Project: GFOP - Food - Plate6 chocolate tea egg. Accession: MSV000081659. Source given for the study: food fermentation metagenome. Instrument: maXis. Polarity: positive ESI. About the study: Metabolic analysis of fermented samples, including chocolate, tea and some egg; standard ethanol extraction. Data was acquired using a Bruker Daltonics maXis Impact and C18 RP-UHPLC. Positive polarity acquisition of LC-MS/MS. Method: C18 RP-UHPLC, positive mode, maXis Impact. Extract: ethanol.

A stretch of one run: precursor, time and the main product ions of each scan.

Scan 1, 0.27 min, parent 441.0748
Peak: 80.9468 / 100 | Peak: 82.9442 / 55 | Peak: 104.9917 / 7 | Peak: 165.0140 / 6 | Peak: 203.0521 / 43 | Peak: 204.0575 / 6 | Peak: 205.0694 / 5 | Peak: 225.0342 / 10 | Peak: 261.0120 / 29 | Peak: 262.0111 / 6 | Peak: 263.0713 / 5

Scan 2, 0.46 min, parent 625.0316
Peak: 477.9899 / 4 | Peak: 540.0057 / 10 | Peak: 622.0288 / 100 | Peak: 623.0320 / 18

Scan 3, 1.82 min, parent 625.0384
Peak: 540.0061 / 11 | Peak: 622.0290 / 100 | Peak: 623.0325 / 18

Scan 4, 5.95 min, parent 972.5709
Peak: 183.1492 / 13 | Peak: 201.1223 / 6 | Peak: 211.1455 / 14 | Peak: 212.1020 / 8 | Peak: 229.1176 / 7 | Peak: 269.1257 / 6 | Peak: 297.1931 / 4 | Peak: 308.1981 / 10 | Peak: 316.1485 / 7 | Peak: 324.2253 / 5 | Peak: 325.1862 / 25 | Peak: 326.1932 / 5 | Peak: 342.2385 / 16 | Peak: 421.2803 / 6 | Peak: 439.2916 / 100 | Peak: 440.2954 / 26 | Peak: 507.3311 / 4 | Peak: 535.3254 / 15 | Peak: 536.3275 / 5 | Peak: 553.3369 / 10 | Peak: 622.3582 / 4 | Peak: 697.3529 / 6 | Peak: 763.4722 / 12 | Peak: 764.4688 / 6 | Peak: 810.4404 / 5 | Peak: 859.5041 / 7 | Peak: 892.5196 / 5 | Peak: 966.5308 / 6

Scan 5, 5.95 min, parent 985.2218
Peak: 86.0972 / 9 | Peak: 183.1513 / 10 | Peak: 201.1232 / 46 | Peak: 211.1423 / 11 | Peak: 229.1170 / 36 | Peak: 242.1500 / 8 | Peak: 269.1241 / 29 | Peak: 308.1966 / 8 | Peak: 316.1493 / 31 | Peak: 325.1867 / 7 | Peak: 342.2386 / 20 | Peak: 354.2121 / 8 | Peak: 382.2072 / 25 | Peak: 439.2911 / 100 | Peak: 440.2968 / 25 | Peak: 495.2917 / 12 | Peak: 553.3378 / 8 | Peak: 697.3436 / 12 | Peak: 698.3456 / 10 | Peak: 873.4950 / 9 | Peak: 879.8389 / 24 | Peak: 880.1722 / 40 | Peak: 880.5086 / 30 | Peak: 880.8408 / 25 | Peak: 881.1760 / 12 | Peak: 909.1871 / 18 | Peak: 909.5150 / 9 | Peak: 985.2244 / 15

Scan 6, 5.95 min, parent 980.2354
Peak: 183.1496 / 8 | Peak: 201.1245 / 21 | Peak: 211.1447 / 11 | Peak: 212.1037 / 8 | Peak: 229.1186 / 19 | Peak: 242.1514 / 5 | Peak: 269.1221 / 9 | Peak: 297.1990 / 4 | Peak: 308.1964 / 7 | Peak: 316.1501 / 14 | Peak: 325.1863 / 17 | Peak: 326.1974 / 4 | Peak: 342.2389 / 14 | Peak: 354.2162 / 5 | Peak: 382.2093 / 9 | Peak: 439.2913 / 100 | Peak: 440.2964 / 23 | Peak: 495.2934 / 8 | Peak: 535.3226 / 5 | Peak: 553.3372 / 9 | Peak: 660.3879 / 5 | Peak: 697.3596 / 6 | Peak: 763.4698 / 7 | Peak: 810.4344 / 6 | Peak: 879.8381 / 5 | Peak: 880.1703 / 10 | Peak: 880.5100 / 7 | Peak: 892.5304 / 4

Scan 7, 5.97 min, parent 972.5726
Peak: 183.1496 / 13 | Peak: 201.1240 / 5 | Peak: 211.1429 / 18 | Peak: 212.1031 / 9 | Peak: 229.1181 / 7 | Peak: 269.1248 / 5 | Peak: 297.1930 / 5 | Peak: 308.1967 / 10 | Peak: 316.1504 / 6 | Peak: 325.1870 / 25 | Peak: 326.1912 / 6 | Peak: 342.2383 / 12 | Peak: 411.2646 / 5 | Peak: 421.2810 / 5 | Peak: 422.2400 / 4 | Peak: 439.2918 / 100 | Peak: 440.2955 / 25 | Peak: 441.2976 / 4 | Peak: 495.2930 / 5 | Peak: 535.3256 / 15 | Peak: 536.3222 / 6 | Peak: 553.3355 / 10 | Peak: 651.3820 / 5 | Peak: 697.3503 / 6 | Peak: 763.4698 / 10 | Peak: 764.4732 / 5 | Peak: 859.5020 / 5 | Peak: 966.5261 / 7

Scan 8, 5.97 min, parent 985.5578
Peak: 201.1218 / 45 | Peak: 211.1417 / 11 | Peak: 229.1181 / 39 | Peak: 269.1234 / 30 | Peak: 270.1798 / 7 | Peak: 308.1908 / 8 | Peak: 316.1501 / 21 | Peak: 325.1874 / 8 | Peak: 342.2414 / 9 | Peak: 343.2438 / 6 | Peak: 354.2143 / 10 | Peak: 382.2041 / 11 | Peak: 439.2929 / 100 | Peak: 440.2954 / 20 | Peak: 495.2933 / 13 | Peak: 554.3283 / 6 | Peak: 697.3544 / 12 | Peak: 874.5026 / 7 | Peak: 879.8364 / 20 | Peak: 880.1757 / 21 | Peak: 880.5086 / 27 | Peak: 880.8416 / 18 | Peak: 881.1713 / 6 | Peak: 908.8486 / 6 | Peak: 909.1910 / 14 | Peak: 909.5175 / 6 | Peak: 909.8491 / 6 | Peak: 985.5561 / 12

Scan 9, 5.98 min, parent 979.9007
Peak: 183.1502 / 9 | Peak: 201.1236 / 12 | Peak: 211.1424 / 11 | Peak: 212.1046 / 6 | Peak: 229.1171 / 13 | Peak: 269.1228 / 12 | Peak: 308.1979 / 9 | Peak: 316.1496 / 18 | Peak: 324.2305 / 5 | Peak: 325.1892 / 26 | Peak: 342.2360 / 13 | Peak: 354.2152 / 7 | Peak: 356.1542 / 5 | Peak: 382.2087 / 11 | Peak: 411.2627 / 5 | Peak: 439.2923 / 100 | Peak: 440.2932 / 28 | Peak: 441.3042 / 5 | Peak: 495.2971 / 5 | Peak: 535.3240 / 10 | Peak: 553.3324 / 13 | Peak: 660.8959 / 5 | Peak: 697.3463 / 10 | Peak: 763.4694 / 10 | Peak: 810.4327 / 6 | Peak: 859.5060 / 5 | Peak: 879.8361 / 5 | Peak: 880.1726 / 8

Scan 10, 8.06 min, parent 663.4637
Peak: 622.0309 / 21 | Peak: 663.4651 / 100

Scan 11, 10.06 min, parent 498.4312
Peak: 232.1330 / 15 | Peak: 233.1369 / 3 | Peak: 498.4305 / 100

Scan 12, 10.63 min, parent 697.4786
Peak: 95.0882 / 4 | Peak: 137.1351 / 7 | Peak: 161.1337 / 4 | Peak: 190.9005 / 8 | Peak: 245.2252 / 5 | Peak: 263.2394 / 15 | Peak: 337.2760 / 11 | Peak: 338.2772 / 9 | Peak: 597.4848 / 6 | Peak: 599.5057 / 100 | Peak: 600.5085 / 43 | Peak: 601.5117 / 13

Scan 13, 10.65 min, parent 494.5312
Peak: 187.0381 / 3 | Peak: 232.1342 / 22 | Peak: 233.1386 / 5 | Peak: 242.2479 / 4 | Peak: 254.2861 / 2 | Peak: 256.2664 / 2 | Peak: 284.2940 / 3 | Peak: 336.8058 / 2 | Peak: 426.7980 / 2 | Peak: 453.3362 / 3 | Peak: 494.5308 / 100

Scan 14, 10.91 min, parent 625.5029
Peak: 477.9895 / 5 | Peak: 540.0064 / 12 | Peak: 558.0165 / 4 | Peak: 622.0288 / 100 | Peak: 623.0319 / 26

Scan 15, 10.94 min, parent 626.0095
Peak: 540.0068 / 5 | Peak: 541.0097 / 8 | Peak: 622.0285 / 16 | Peak: 623.0311 / 100 | Peak: 624.0348 / 18

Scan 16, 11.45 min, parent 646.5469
Peak: 339.2864 / 11 | Peak: 341.3080 / 13 | Peak: 646.5459 / 100

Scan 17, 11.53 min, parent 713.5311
Peak: 645.5418 / 100 | Peak: 646.5476 / 54 | Peak: 647.5527 / 14 | Peak: 711.5661 / 7

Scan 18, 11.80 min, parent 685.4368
Peak: 685.4366 / 100

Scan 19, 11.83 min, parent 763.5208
Peak: 101.0702 / 100 | Peak: 760.6161 / 5 | Peak: 761.6288 / 9

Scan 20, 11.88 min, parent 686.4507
Peak: 394.2460 / 5 | Peak: 670.7758 / 5 | Peak: 671.1100 / 5 | Peak: 671.4412 / 3 | Peak: 686.4524 / 100

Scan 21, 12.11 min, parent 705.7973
Peak: 690.1360 / 4 | Peak: 690.4652 / 7 | Peak: 690.8060 / 4 | Peak: 705.7990 / 100

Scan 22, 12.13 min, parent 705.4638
Peak: 481.3056 / 6 | Peak: 533.3253 / 5 | Peak: 690.1246 / 8 | Peak: 690.4564 / 8 | Peak: 690.7991 / 5 | Peak: 691.1314 / 8 | Peak: 705.4654 / 100

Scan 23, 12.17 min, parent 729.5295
Peak: 439.3808 / 10 | Peak: 440.3878 / 9 | Peak: 461.3619 / 18 | Peak: 661.5388 / 100 | Peak: 662.5417 / 49 | Peak: 663.5204 / 4 | Peak: 685.4382 / 10 | Peak: 686.4344 / 4 | Peak: 727.5427 / 4

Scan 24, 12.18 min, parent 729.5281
Peak: 439.3796 / 15 | Peak: 440.3806 / 5 | Peak: 461.3602 / 11 | Peak: 462.3626 / 5 | Peak: 661.5379 / 100 | Peak: 662.5443 / 45 | Peak: 663.5460 / 15 | Peak: 685.4387 / 5 | Peak: 686.4476 / 4 | Peak: 727.4652 / 5 | Peak: 727.9633 / 4

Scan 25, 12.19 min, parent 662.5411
Peak: 183.1762 / 13 | Peak: 355.2864 / 7 | Peak: 383.3178 / 8 | Peak: 439.3814 / 52 | Peak: 440.3831 / 24 | Peak: 441.3886 / 9 | Peak: 461.3607 / 44 | Peak: 462.3632 / 10 | Peak: 467.4133 / 13 | Peak: 662.5417 / 100

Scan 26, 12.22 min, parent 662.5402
Peak: 183.1711 / 16 | Peak: 383.3137 / 9 | Peak: 411.3557 / 9 | Peak: 439.3802 / 70 | Peak: 440.3850 / 18 | Peak: 461.3596 / 41 | Peak: 462.3556 / 8 | Peak: 495.4448 / 10 | Peak: 496.4497 / 7 | Peak: 662.5394 / 100

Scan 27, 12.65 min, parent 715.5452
Peak: 383.3117 / 5 | Peak: 577.5307 / 5 | Peak: 599.5089 / 5 | Peak: 647.5590 / 100 | Peak: 648.5632 / 40 | Peak: 649.5516 / 6 | Peak: 713.5665 / 28

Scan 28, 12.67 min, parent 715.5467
Peak: 90.9774 / 5 | Peak: 647.5588 / 100 | Peak: 648.5605 / 41 | Peak: 649.5643 / 9 | Peak: 713.5699 / 14

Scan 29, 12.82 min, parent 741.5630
Peak: 164.0058 / 5 | Peak: 577.5203 / 6 | Peak: 673.5750 / 100 | Peak: 674.5765 / 53 | Peak: 675.5798 / 7

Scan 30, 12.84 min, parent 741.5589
Peak: 90.9755 / 5 | Peak: 120.9655 / 6 | Peak: 164.0089 / 8 | Peak: 577.5133 / 6 | Peak: 599.4954 / 7 | Peak: 673.5743 / 100 | Peak: 674.5784 / 69 | Peak: 675.5781 / 11

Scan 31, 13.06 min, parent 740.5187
Peak: 120.9653 / 19 | Peak: 145.9951 / 6 | Peak: 164.0075 / 100 | Peak: 182.0214 / 8 | Peak: 265.2549 / 7 | Peak: 415.2197 / 7 | Peak: 433.2325 / 7 | Peak: 461.2008 / 10 | Peak: 484.2658 / 5 | Peak: 577.5189 / 61 | Peak: 578.5252 / 22 | Peak: 579.5204 / 9 | Peak: 599.5024 / 57 | Peak: 600.5048 / 28 | Peak: 601.5123 / 9 | Peak: 603.5344 / 57 | Peak: 604.5400 / 9 | Peak: 673.5712 / 4 | Peak: 697.4744 / 44 | Peak: 698.4844 / 21 | Peak: 699.4944 / 4 | Peak: 740.5180 / 82

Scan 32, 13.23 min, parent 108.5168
Peak: 57.9362 / 60 | Peak: 72.9367 / 21 | Peak: 87.0034 / 33 | Peak: 88.0031 / 51 | Peak: 90.9472 / 62 | Peak: 96.0107 / 41 | Peak: 97.0097 / 55 | Peak: 99.9483 / 100 | Peak: 102.9549 / 24 | Peak: 106.0135 / 26
